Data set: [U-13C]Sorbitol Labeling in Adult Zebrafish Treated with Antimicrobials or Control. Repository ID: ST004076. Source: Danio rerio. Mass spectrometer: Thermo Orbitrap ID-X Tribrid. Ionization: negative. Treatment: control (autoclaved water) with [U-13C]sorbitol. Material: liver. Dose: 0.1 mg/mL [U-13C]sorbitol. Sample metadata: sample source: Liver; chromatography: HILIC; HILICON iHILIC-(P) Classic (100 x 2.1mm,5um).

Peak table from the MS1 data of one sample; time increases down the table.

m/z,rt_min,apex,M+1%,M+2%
130.088,11.05,3.9e3,-,-
156.992,11.06,7.7e3,-,-
140.013,11.07,1.0e4,-,-
114.937,11.07,3.9e3,-,-
347.028,11.08,4.3e3,-,-
194.949,11.09,4.6e3,-,-
194.941,11.09,3.7e3,-,-
198.920,11.10,3.7e3,-,-
272.934,11.11,5.0e3,-,-
178.973,11.12,8.9e4,-,-
216.928,11.12,2.0e4,-,-
390.901,11.12,1.8e4,-,-
542.995,11.12,7.7e3,-,-
488.878,11.12,3.4e3,-,-
445.018,11.13,1.0e5,8,2
174.948,11.13,1.1e4,-,-
314.906,11.13,9.9e3,-,-
412.883,11.13,6.4e3,-,-
216.930,11.14,1.3e4,-,-
272.936,11.14,3.1e3,-,-
369.022,11.16,6.8e3,12,-
198.918,11.16,6.2e3,-,-
347.029,11.16,6.0e3,-,-
174.947,11.17,1.4e4,-,-
349.045,11.17,5.9e3,14,-
194.954,11.17,4.4e3,-,-
194.942,11.17,3.2e3,-,-
96.973,11.18,1.7e4,14,-
96.974,11.18,8.9e3,-,-
96.972,11.19,5.0e4,5,-
142.022,11.19,5.6e3,-,-
73.030,11.19,4.4e3,-,-
101.025,11.20,4.9e3,-,-
80.963,11.20,4.4e3,-,-
141.013,11.22,5.1e3,-,-
283.266,11.24,3.9e3,-,-
243.012,11.24,3.7e3,-,-
356.104,11.26,4.0e3,-,-
125.900,11.27,2.9e4,-,-
159.965,11.27,5.3e3,-,-
